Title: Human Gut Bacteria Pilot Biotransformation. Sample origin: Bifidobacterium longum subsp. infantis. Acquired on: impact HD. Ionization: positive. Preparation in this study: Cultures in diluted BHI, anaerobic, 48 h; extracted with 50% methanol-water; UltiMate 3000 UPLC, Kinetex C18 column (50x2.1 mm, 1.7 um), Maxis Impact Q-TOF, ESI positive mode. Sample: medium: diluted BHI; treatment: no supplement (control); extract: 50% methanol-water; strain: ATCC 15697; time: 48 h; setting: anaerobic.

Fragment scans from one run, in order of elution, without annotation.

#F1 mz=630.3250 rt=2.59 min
{"mz": [129.0602, 147.0381, 217.0920, 227.0775, 240.1112, 244.1063, 245.1095, 337.1744, 359.1946, 369.1808, 387.1933, 391.1875, 484.2499, 630.3258], "int": [47, 173, 35, 59, 93, 999, 148, 32, 31, 74, 86, 98, 47, 286]}

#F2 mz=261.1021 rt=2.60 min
{"mz": [67.9894, 86.0072, 91.0026, 98.9260, 103.0061, 110.0244, 114.0095, 116.9407, 120.0366, 121.0403, 131.0085, 134.9558, 152.9679, 157.9945, 170.0351, 170.0620, 171.0374, 176.9732, 187.0925, 194.9880, 233.1049, 261.1030], "int": [44, 273, 40, 713, 73, 31, 288, 360, 999, 79, 38, 274, 63, 40, 745, 107, 70, 57, 39, 36, 33, 147]}

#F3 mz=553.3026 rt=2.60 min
{"mz": [70.0079, 86.0072, 86.0434, 127.0441, 129.0601, 142.0089, 143.0429, 155.0445, 171.0425, 183.1178, 199.1143, 211.1165, 212.0747, 217.0926, 227.1136, 240.1465, 244.1056, 245.0904, 268.1086, 268.1451, 314.1545, 325.1700, 353.2046, 354.2110, 381.2050, 382.2076, 410.2321, 411.7190, 412.2213, 412.7214, 438.2267, 440.2295, 496.7600, 497.2603, 497.7637, 553.3032], "int": [155, 87, 266, 129, 60, 82, 166, 225, 483, 428, 148, 146, 57, 85, 197, 67, 73, 173, 150, 113, 95, 91, 346, 72, 176, 59, 121, 497, 206, 76, 105, 133, 999, 642, 190, 684]}

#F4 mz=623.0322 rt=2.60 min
{"mz": [331.9386, 351.9459, 393.9594, 413.9677, 415.9644, 455.9813, 457.9773, 475.9883, 477.9828, 540.0032, 541.0047, 558.0147, 623.0319], "int": [67, 62, 132, 100, 101, 122, 45, 156, 251, 756, 89, 255, 999]}

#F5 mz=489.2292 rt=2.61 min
{"mz": [70.0070, 120.0379, 217.1074, 218.1072, 244.1059, 245.0905, 246.0937, 341.1703, 392.1726], "int": [174, 126, 324, 47, 40, 999, 170, 31, 75]}

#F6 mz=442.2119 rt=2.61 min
{"mz": [70.0070, 74.0035, 83.9908, 84.0281, 86.0432, 101.0224, 102.0070, 110.0244, 116.0254, 127.0438, 129.0600, 140.0311, 155.0441, 156.0407, 166.0267, 168.0313, 181.0293, 185.0606, 197.0975, 199.0420, 203.0732, 213.0574, 217.0556, 227.0406, 231.0725, 235.0944, 244.1067, 245.0534, 246.0567, 251.1277, 253.1064, 328.0989, 339.1872, 346.1141, 374.1104, 397.2485], "int": [165, 192, 288, 120, 242, 173, 330, 534, 323, 128, 364, 432, 210, 187, 163, 152, 204, 314, 162, 243, 999, 160, 718, 265, 239, 460, 269, 671, 183, 265, 410, 137, 132, 211, 198, 132]}

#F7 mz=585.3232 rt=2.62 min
{"mz": [70.0068, 86.0434, 101.0222, 115.0423, 118.0425, 131.0764, 148.0222, 169.0988, 171.0428, 183.1162, 197.0990, 198.0947, 199.0791, 211.1166, 214.1274, 226.0929, 227.0781, 229.0931, 242.1270, 247.1045, 258.0855, 325.1723, 339.1887, 344.1681, 345.1739, 355.1484, 357.1645, 371.1815, 455.2106, 468.2381, 469.2267, 472.2343, 473.2349, 486.2507, 487.2542, 585.3257], "int": [255, 146, 144, 139, 79, 95, 128, 131, 139, 186, 178, 312, 222, 108, 82, 999, 230, 220, 156, 96, 86, 166, 292, 530, 134, 200, 167, 93, 99, 107, 94, 393, 110, 412, 100, 535]}

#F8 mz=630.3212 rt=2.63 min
{"mz": [70.0075, 86.0434, 120.0360, 127.0435, 129.0598, 147.0384, 155.0445, 171.0426, 183.1178, 197.0982, 213.0581, 217.0930, 227.0815, 229.1292, 240.1106, 244.1061, 245.1084, 255.0872, 268.1081, 272.1140, 312.1747, 318.1477, 325.1357, 337.1743, 369.1806, 387.1917, 391.1872, 411.2513, 422.1944, 484.2523, 518.2360, 592.2684, 614.2983, 627.3743, 630.3253], "int": [48, 45, 33, 64, 74, 143, 71, 41, 36, 36, 32, 51, 71, 134, 115, 999, 103, 95, 32, 90, 42, 30, 45, 36, 79, 71, 108, 66, 36, 42, 83, 39, 70, 31, 266]}

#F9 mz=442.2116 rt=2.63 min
{"mz": [70.0073, 74.0029, 83.9905, 86.0438, 102.0068, 110.0253, 116.0247, 127.0432, 129.0603, 140.0297, 141.0277, 155.0453, 156.0411, 166.0252, 168.0308, 171.0430, 181.0296, 183.1180, 187.0775, 199.0425, 203.0745, 204.0782, 211.1161, 212.0732, 215.1156, 217.0555, 227.0402, 231.0764, 235.0948, 244.1045, 245.0558, 251.1269, 253.1065, 346.1127, 354.1674, 374.1072], "int": [282, 133, 402, 298, 338, 586, 343, 252, 601, 287, 138, 463, 186, 134, 145, 134, 148, 484, 460, 380, 999, 205, 162, 152, 220, 696, 180, 193, 308, 195, 602, 244, 225, 195, 176, 168]}

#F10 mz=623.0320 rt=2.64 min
{"mz": [289.9247, 331.9409, 333.9352, 351.9475, 353.9431, 373.9535, 393.9599, 413.9660, 415.9648, 455.9812, 457.9775, 475.9883, 477.9850, 540.0032, 541.0093, 558.0137, 623.0320], "int": [56, 81, 41, 59, 39, 38, 157, 105, 115, 144, 48, 173, 311, 776, 93, 324, 999]}

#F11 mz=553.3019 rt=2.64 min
{"mz": [147.0383, 183.1170, 211.1168, 244.1061, 245.1069, 310.1965, 343.1837, 496.7581], "int": [80, 81, 201, 999, 131, 67, 43, 30]}

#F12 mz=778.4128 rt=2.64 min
{"mz": [110.0246, 127.0449, 155.0450, 156.0468, 183.1196, 187.0775, 212.0782, 217.0911, 240.1435, 244.1057, 250.1336, 268.1103, 297.1729, 314.1545, 325.1377, 325.1703, 357.1654, 358.1676, 394.2320, 395.2426, 422.2325, 423.2268, 438.2307, 454.2237, 455.2258, 456.2340, 493.2301, 497.2636, 511.2469, 512.2512, 513.2538, 564.3093, 592.3073, 631.3301, 721.3953, 778.4136], "int": [30, 126, 326, 72, 36, 158, 58, 33, 54, 79, 47, 111, 29, 49, 154, 79, 246, 31, 117, 40, 150, 33, 32, 909, 205, 56, 31, 32, 501, 112, 38, 29, 121, 56, 30, 999]}

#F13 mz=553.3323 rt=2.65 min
{"mz": [70.0072, 147.0382, 169.0990, 183.1174, 211.1168, 212.1199, 227.0768, 244.1060, 245.1088, 310.1964, 343.1843, 553.3326], "int": [44, 191, 32, 143, 255, 35, 53, 999, 139, 43, 36, 112]}

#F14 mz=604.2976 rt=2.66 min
{"mz": [70.0072, 72.0231, 116.0254, 136.0352, 137.0390, 169.0993, 170.1025, 197.0990, 198.1022, 201.0944, 227.0771, 228.0808, 229.0927, 233.1038, 234.1059, 245.0905, 261.1020, 262.1057, 298.1583, 326.1562, 327.1591, 342.1684, 343.1709, 344.1689, 360.1796, 361.1827, 441.2274, 442.2304, 461.2332, 462.2374, 489.2300, 490.2342, 491.2354, 604.2975], "int": [135, 36, 178, 467, 52, 522, 64, 551, 65, 62, 762, 114, 145, 651, 88, 131, 999, 182, 60, 866, 192, 106, 30, 59, 435, 104, 308, 79, 183, 45, 783, 237, 35, 597]}

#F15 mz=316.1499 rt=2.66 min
{"mz": [70.0074, 104.0051, 104.9855, 112.0410, 129.0586, 149.0217, 155.0802, 157.0733, 183.0925, 195.0482, 200.1216, 201.0947, 213.0598, 227.0895, 229.1301, 255.0877, 272.1154, 273.1183, 298.1368], "int": [108, 53, 34, 93, 31, 205, 35, 45, 79, 37, 143, 46, 145, 63, 75, 76, 999, 108, 34]}

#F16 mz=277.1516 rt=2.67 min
{"mz": [70.0073, 72.0222, 83.9904, 86.0435, 98.0104, 98.9264, 107.9973, 115.0417, 116.9412, 124.0437, 126.0122, 130.0082, 134.9547, 136.0354, 137.0305, 147.0384, 150.9314, 151.0865, 152.9711, 155.9747, 169.0999, 170.1026, 176.9592, 183.1176, 184.1207, 186.0016, 194.9727, 197.0987, 204.0157, 211.1165, 212.1211, 213.0850, 227.0777, 228.0815, 244.1059, 264.1852], "int": [623, 43, 263, 401, 161, 205, 133, 106, 129, 245, 60, 509, 45, 67, 37, 374, 41, 49, 38, 165, 503, 46, 60, 733, 102, 98, 92, 193, 215, 999, 120, 66, 242, 56, 469, 95]}

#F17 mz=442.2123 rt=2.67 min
{"mz": [70.0066, 74.0034, 83.9908, 86.0436, 101.0217, 102.0066, 110.0246, 116.0258, 129.0606, 140.0303, 156.0405, 158.0454, 159.0418, 166.0260, 168.0308, 176.0867, 181.0286, 185.0603, 199.0417, 203.0742, 215.1127, 217.0551, 226.0932, 227.0397, 231.0721, 235.0940, 242.1266, 244.1063, 245.0539, 251.1278, 253.1072, 346.1110, 354.1655, 356.0955, 372.1765, 374.1070], "int": [123, 186, 336, 288, 162, 414, 882, 493, 352, 383, 213, 134, 106, 115, 164, 133, 222, 242, 282, 999, 112, 571, 136, 250, 203, 385, 124, 181, 692, 161, 446, 175, 139, 121, 131, 127]}

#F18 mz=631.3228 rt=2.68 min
{"mz": [70.0070, 127.0428, 129.0618, 132.0599, 141.0627, 155.0454, 156.0475, 169.0629, 186.0921, 187.0417, 197.0971, 213.0589, 227.0855, 229.1286, 235.0848, 243.1093, 244.1071, 245.0952, 256.1065, 261.1235, 272.1153, 284.1057, 285.1093, 302.1170, 318.1503, 375.1705, 397.1989, 403.1689, 415.2108, 416.2133, 417.2182, 514.2827, 518.2380, 614.2930, 615.3076, 631.3240], "int": [134, 44, 45, 39, 44, 276, 37, 67, 260, 123, 40, 39, 48, 114, 36, 161, 79, 48, 95, 55, 95, 501, 111, 75, 73, 46, 50, 37, 999, 294, 53, 37, 79, 72, 36, 775]}

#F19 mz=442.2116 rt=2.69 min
{"mz": [70.0068, 74.0036, 83.9906, 86.0432, 101.0221, 102.0064, 110.0248, 116.0257, 129.0601, 140.0309, 156.0407, 168.0315, 173.0586, 176.0862, 181.0286, 185.0607, 197.0982, 199.0420, 203.0743, 215.1137, 217.0552, 226.0934, 227.0407, 231.0728, 235.0943, 242.1261, 244.0680, 244.1065, 245.0540, 251.1277, 253.1072, 346.1130, 354.1641, 356.0968, 372.1758, 374.1089], "int": [109, 188, 371, 331, 169, 490, 896, 480, 389, 458, 205, 168, 181, 112, 280, 263, 110, 281, 999, 115, 672, 119, 281, 172, 458, 107, 116, 221, 714, 133, 440, 146, 122, 110, 106, 130]}

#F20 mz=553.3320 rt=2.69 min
{"mz": [70.0073, 130.0083, 147.0379, 169.1002, 183.1171, 197.0988, 211.1166, 227.0768, 244.1061, 245.1090, 310.1966, 343.1837, 553.3312], "int": [56, 31, 195, 40, 149, 36, 279, 56, 999, 132, 47, 36, 122]}

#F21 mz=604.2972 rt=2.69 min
{"mz": [70.0072, 116.0252, 136.0352, 137.0390, 143.0429, 155.0493, 169.0999, 170.1014, 171.0415, 181.0643, 197.0994, 198.1010, 201.0930, 209.0633, 227.0775, 228.0789, 229.0918, 233.1039, 234.1070, 245.0913, 261.1025, 262.1058, 326.1557, 327.1609, 342.1691, 344.1682, 360.1804, 361.1837, 441.2273, 442.2317, 461.2342, 462.2366, 489.2302, 490.2327, 507.2387, 604.2981], "int": [97, 177, 493, 61, 46, 39, 607, 92, 49, 46, 545, 45, 106, 38, 840, 82, 107, 610, 118, 196, 999, 180, 914, 131, 147, 57, 456, 67, 355, 56, 197, 47, 771, 221, 49, 619]}

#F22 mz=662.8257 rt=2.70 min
{"mz": [86.0425, 110.0250, 116.0262, 129.0608, 140.0308, 168.0300, 185.0600, 203.0737, 204.0773, 231.0719, 232.0752, 235.0960, 245.0538, 253.1070, 314.1574, 326.1605, 328.0975, 346.1113, 347.1183, 354.1634, 372.1737, 374.1089, 457.1484, 475.1616, 485.2676, 494.2667, 547.7748, 548.2759, 591.2905, 594.3381, 605.2958, 605.7925, 609.3368, 614.2960, 622.3291, 662.8266], "int": [90, 393, 358, 90, 101, 150, 98, 800, 101, 538, 112, 157, 321, 297, 121, 91, 109, 255, 91, 81, 94, 128, 107, 316, 82, 141, 218, 119, 140, 81, 252, 142, 88, 97, 82, 999]}

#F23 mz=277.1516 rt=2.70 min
{"mz": [70.0067, 86.0444, 98.9260, 110.0250, 112.0412, 116.9410, 117.9446, 120.0377, 124.0432, 129.0603, 130.0068, 132.9178, 134.9568, 137.0297, 150.9327, 152.9698, 155.9752, 158.9615, 168.9450, 169.0999, 173.9533, 174.9552, 176.9606, 183.1187, 186.0013, 191.9377, 194.9703, 197.1022, 204.0146, 209.9570, 211.1167, 212.9586, 212.9831, 227.0815, 236.9603, 244.1083], "int": [272, 233, 999, 109, 64, 520, 71, 275, 224, 67, 278, 172, 220, 95, 159, 166, 236, 182, 64, 398, 86, 74, 304, 547, 132, 71, 438, 186, 149, 74, 428, 117, 332, 130, 69, 148]}

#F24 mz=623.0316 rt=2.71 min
{"mz": [289.9251, 331.9406, 351.9473, 393.9604, 413.9675, 415.2101, 415.9639, 455.9803, 457.9765, 475.9887, 477.9836, 540.0027, 541.0058, 558.0156, 623.0322], "int": [43, 75, 54, 159, 118, 39, 103, 124, 42, 167, 290, 797, 79, 308, 999]}

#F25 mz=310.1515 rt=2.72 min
{"mz": [70.0074, 84.0272, 104.0049, 120.0373, 129.0600, 130.0443, 147.0747, 217.1067, 218.1090, 226.1284, 244.1426, 245.1063, 245.1442, 300.1530], "int": [224, 109, 235, 184, 167, 151, 378, 347, 58, 144, 999, 100, 98, 61]}

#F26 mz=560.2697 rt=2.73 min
{"mz": [70.0070, 86.0429, 120.0363, 141.0629, 157.0967, 169.0630, 170.0667, 217.1054, 245.0904, 246.0934, 316.1490, 392.1716, 560.2706], "int": [90, 31, 131, 254, 31, 415, 43, 81, 999, 123, 76, 111, 94]}

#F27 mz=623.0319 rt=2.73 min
{"mz": [289.9239, 331.9393, 351.9474, 353.9442, 393.9607, 413.9679, 415.9640, 455.9803, 457.9748, 475.9877, 477.9836, 540.0034, 541.0092, 558.0152, 623.0327], "int": [39, 81, 58, 35, 153, 92, 86, 147, 42, 158, 293, 734, 71, 324, 999]}

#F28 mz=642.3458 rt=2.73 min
{"mz": [70.0069, 86.0433, 115.0412, 118.0417, 143.0794, 198.0943, 199.0960, 226.0934, 227.0957, 229.0929, 230.0894, 241.0589, 258.0855, 327.1523, 338.1226, 355.1487, 356.1514, 357.1646, 358.1537, 373.1599, 375.1765, 454.2242, 455.2065, 456.2131, 472.2351, 473.2385, 474.2419, 497.2652, 525.2626, 642.3466], "int": [76, 31, 112, 41, 67, 223, 30, 912, 112, 53, 32, 34, 64, 43, 31, 425, 84, 131, 44, 39, 118, 58, 153, 40, 999, 252, 48, 35, 60, 37]}

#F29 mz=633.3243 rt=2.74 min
{"mz": [70.0079, 83.9901, 101.0217, 102.0058, 120.0368, 129.0591, 136.0358, 143.0411, 143.0777, 148.0216, 155.0448, 181.0635, 209.0642, 217.0930, 229.1314, 231.0718, 233.1393, 234.1406, 242.1284, 244.1076, 245.0885, 246.0930, 261.1382, 262.1421, 265.0955, 272.1059, 284.1044, 293.0966, 341.1718, 342.1756, 355.1482, 356.1469, 373.1597, 389.2096, 390.2086, 631.3234], "int": [130, 129, 449, 97, 418, 109, 92, 111, 112, 75, 248, 99, 149, 81, 92, 194, 404, 69, 87, 133, 999, 99, 292, 70, 121, 76, 77, 122, 178, 67, 383, 101, 90, 209, 72, 433]}

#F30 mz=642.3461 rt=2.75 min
{"mz": [70.0072, 86.0437, 115.0409, 118.0414, 143.0791, 171.0805, 198.0942, 199.0968, 226.0928, 227.0963, 229.0936, 230.0888, 240.0742, 241.0598, 258.0866, 327.1506, 338.1215, 355.1487, 356.1511, 357.1646, 358.1585, 375.1756, 454.2220, 455.2078, 456.2079, 472.2348, 473.2383, 474.2376, 497.2638, 525.2647], "int": [102, 30, 153, 59, 95, 35, 268, 31, 863, 115, 53, 30, 32, 44, 75, 43, 30, 409, 78, 148, 71, 97, 55, 166, 39, 999, 226, 56, 35, 58]}
